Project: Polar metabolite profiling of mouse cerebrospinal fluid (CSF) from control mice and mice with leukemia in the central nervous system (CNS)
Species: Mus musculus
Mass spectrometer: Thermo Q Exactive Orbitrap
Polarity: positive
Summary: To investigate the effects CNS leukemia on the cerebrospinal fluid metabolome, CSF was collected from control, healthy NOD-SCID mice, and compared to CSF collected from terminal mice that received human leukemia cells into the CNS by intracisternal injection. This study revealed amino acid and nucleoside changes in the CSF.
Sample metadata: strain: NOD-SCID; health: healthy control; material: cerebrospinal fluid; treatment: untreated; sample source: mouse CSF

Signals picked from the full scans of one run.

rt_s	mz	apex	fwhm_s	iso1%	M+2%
680	368.118	2.4e6	16	15	-
680	359.069	6.1e5	13	-	-
680	228.134	6.0e5	35	-	-
680	219.133	5.0e5	51	-	-
680	424.144	3.9e5	24	-	-
680	177.050	3.8e5	11	-	-
680	335.071	3.5e5	13	-	-
680	382.145	3.3e5	10	-	-
680	520.128	2.9e5	13	-	-
680	209.149	2.6e5	24	-	-
680	478.118	2.6e5	92	-	-
680	380.081	2.5e5	29	-	-
680	147.113	2.5e5	8	-	-
680	343.065	2.5e5	32	-	-
680	126.128	2.4e5	18	-	-
680	317.097	2.2e5	22	-	-
681	283.055	3.7e5	16	-	-
681	480.134	2.1e5	38	-	-
685	305.097	2.3e6	14	12	-
685	350.155	1.4e6	13	-	-
685	375.114	5.7e5	13	-	-
685	331.065	3.8e5	24	-	-
685	470.093	3.6e5	33	-	-
685	342.102	3.5e5	41	-	-
685	327.079	2.8e5	14	-	-
685	328.066	2.6e5	99	-	-
685	447.123	2.2e5	10	-	-
686	277.066	9.6e5	21	-	-
686	247.055	7.7e5	11	-	-
686	334.087	6.6e5	14	-	-
686	332.060	3.1e5	27	-	-
686	218.102	2.9e5	94	-	-
686	127.039	2.7e5	33	-	-
686	362.070	2.6e5	45	-	-
688	360.113	1.7e6	13	-	-
688	264.071	1.7e6	34	12	-
688	388.144	1.7e6	13	-	-
688	365.068	1.0e6	13	-	-
688	307.065	9.6e5	11	-	-
688	192.123	8.1e5	37	-	-
688	249.071	5.2e5	16	-	-
688	325.075	3.5e5	10	-	-
688	229.045	2.5e5	13	-	-
688	156.085	2.3e5	82	-	-
688	243.049	2.3e5	10	-	-
688	230.151	2.2e5	25	-	-
688	421.107	2.1e5	18	-	-
688	96.044	2.1e5	21	-	-
688	330.029	2.1e5	18	-	-
688	490.117	2.1e5	46	-	-
689	242.641	4.6e5	18	-	-
689	315.081	2.3e5	48	-	-
692	275.159	5.4e5	51	-	-
692	336.139	5.0e5	13	-	-
692	372.241	3.7e5	27	-	-
694	249.107	1.5e6	6	-	-
694	342.138	9.1e5	10	-	-
694	291.082	6.4e5	13	-	-
694	263.123	6.0e5	8	-	-
694	267.060	2.9e5	11	-	-
694	235.092	2.8e5	24	-	-
696	304.161	1.3e6	13	-	-
696	411.123	1.2e6	14	-	-
696	337.123	6.7e5	13	-	-
696	140.126	4.5e5	440	-	-
696	367.133	2.8e5	25	-	-
697	172.060	1.4e6	19	-	-
697	276.155	5.1e5	13	-	-
697	386.128	3.2e5	27	-	-
697	358.097	2.9e5	35	-	-
697	361.087	2.6e5	18	-	-
699	429.113	2.6e5	13	-	-
699	309.165	2.5e5	19	-	-
700	377.071	3.1e5	70	-	-
704	173.092	2.7e6	6	-	-
704	342.138	2.4e6	6	-	-
704	284.133	2.2e6	6	-	-
704	252.992	2.1e6	6	-	-
704	252.107	1.8e6	8	-	-
704	263.123	1.7e6	6	-	-
704	181.008	1.6e6	6	-	-
704	222.097	1.6e6	8	-	-
704	277.102	1.4e6	6	-	-
704	247.092	1.4e6	6	-	-
704	219.097	1.3e6	6	-	-
704	305.134	1.2e6	6	-	-
704	187.107	1.1e6	6	-	-
704	233.113	1.0e6	6	-	-
704	189.087	9.7e5	6	-	-
704	291.118	8.2e5	8	-	-
704	194.102	7.7e5	6	-	-
704	259.128	7.2e5	38	-	-
704	230.113	5.6e5	13	-	-
704	287.123	5.4e5	19	-	-
704	234.076	5.4e5	8	-	-
704	229.081	5.2e5	11	-	-
704	266.123	5.0e5	6	-	-
704	217.082	4.7e5	8	-	-
704	269.112	4.6e5	16	-	-
704	282.118	4.1e5	11	-	-
704	243.097	3.8e5	19	-	-
704	298.187	3.7e5	16	-	-
704	213.123	3.4e5	24	-	-
704	212.103	3.3e5	48	-	-
704	157.097	3.2e5	24	-	-
704	205.118	3.0e5	40	-	-
704	241.081	2.8e5	37	-	-
704	157.061	2.6e5	56	-	-
704	294.053	2.4e5	16	-	-
704	211.107	2.3e5	30	-	-
704	109.076	2.3e5	38	-	-
704	236.102	2.2e5	38	-	-
704	135.076	2.1e5	18	-	-
704	112.087	2.1e5	8	-	-
705	174.997	4.6e5	11	-	-
705	215.139	3.1e5	69	-	-
705	122.085	2.6e5	32	-	-
707	187.144	6.1e5	62	-	-
707	124.087	5.2e5	66	-	-
707	112.095	4.3e5	355	-	-
707	230.659	3.3e5	75	-	-
707	100.087	2.9e5	34	-	-
707	214.034	2.4e5	46	-	-
707	445.038	2.2e5	16	-	-
708	364.098	2.5e6	10	11	-
708	287.037	6.1e5	11	-	-
708	446.092	2.9e5	14	-	-
708	383.092	2.6e5	27	-	-
708	359.059	2.5e5	59	-	-
708	437.091	2.4e5	70	-	-
708	405.065	2.2e5	21	-	-
708	392.081	2.1e5	40	-	-
710	247.044	2.3e6	14	8	-
710	216.050	1.3e6	14	-	-
710	282.081	9.0e5	14	-	-
710	271.055	7.2e5	10	-	-
710	384.113	6.5e5	18	-	-
710	171.028	5.6e5	14	-	-
710	190.034	3.9e5	74	-	-
710	229.034	3.7e5	16	-	-
710	260.039	3.1e5	10	-	-
710	434.092	3.0e5	85	-	-
710	313.066	2.5e5	13	-	-
710	268.065	2.2e5	14	-	-
710	388.047	2.1e5	11	-	-
712	322.076	1.3e6	21	14	-
712	443.051	6.8e5	13	-	-
712	124.041	5.2e5	11	-	-
712	274.040	3.6e5	13	-	-
712	348.055	3.3e5	22	-	-
712	238.038	2.8e5	11	-	-
712	122.085	2.2e5	29	-	-
713	276.683	2.8e5	48	-	-
713	323.045	2.4e5	8	-	-
713	176.082	2.3e5	72	-	-
715	307.076	1.4e6	14	-	-
715	236.051	1.1e6	11	-	-
715	334.233	8.0e5	29	-	-
715	160.181	7.5e5	26	-	-
715	393.113	5.5e5	14	-	-
715	315.066	4.4e5	14	-	-
715	141.051	3.7e5	10	-	-
715	465.033	3.6e5	13	-	-
715	82.014	3.0e5	16	-	-
715	200.040	2.5e5	10	-	-
715	355.097	2.3e5	18	-	-
716	366.066	1.9e6	18	15	-
716	253.102	1.7e6	37	-	-
716	244.045	7.8e5	18	-	-
716	382.133	4.4e5	22	-	-
716	211.002	3.7e5	11	-	-
716	356.081	3.7e5	47	-	-
716	375.102	2.3e5	21	-	-
716	252.029	2.1e5	11	-	-
718	619.165	8.6e5	13	20	-
718	114.091	8.4e5	478	-	-
720	383.128	5.2e5	18	-	-
720	289.102	5.1e5	13	-	-
720	249.144	2.2e5	35	-	-
721	188.115	1.7e6	14	16	-
721	387.055	2.7e5	19	-	-
721	102.074	2.3e5	39	-	-
721	334.215	2.3e5	24	-	-
723	375.223	1.6e6	14	18	-
723	255.097	4.4e5	51	-	-
724	369.249	9.6e5	22	-	-
724	340.123	9.4e5	21	-	-
724	225.071	3.5e5	59	-	-
724	375.055	2.4e5	37	-	-
726	185.128	2.3e5	23	-	-
728	142.938	2.6e5	14	-	-
729	374.071	2.6e5	35	-	-
729	261.060	2.1e5	24	-	-
731	297.056	2.4e6	13	16	15
731	191.139	1.8e6	14	10	-
731	256.030	1.5e6	13	12	16
731	175.107	7.9e5	48	-	-
731	353.997	7.0e5	10	-	-
731	201.039	6.1e5	14	-	-
731	312.970	3.3e5	10	-	-
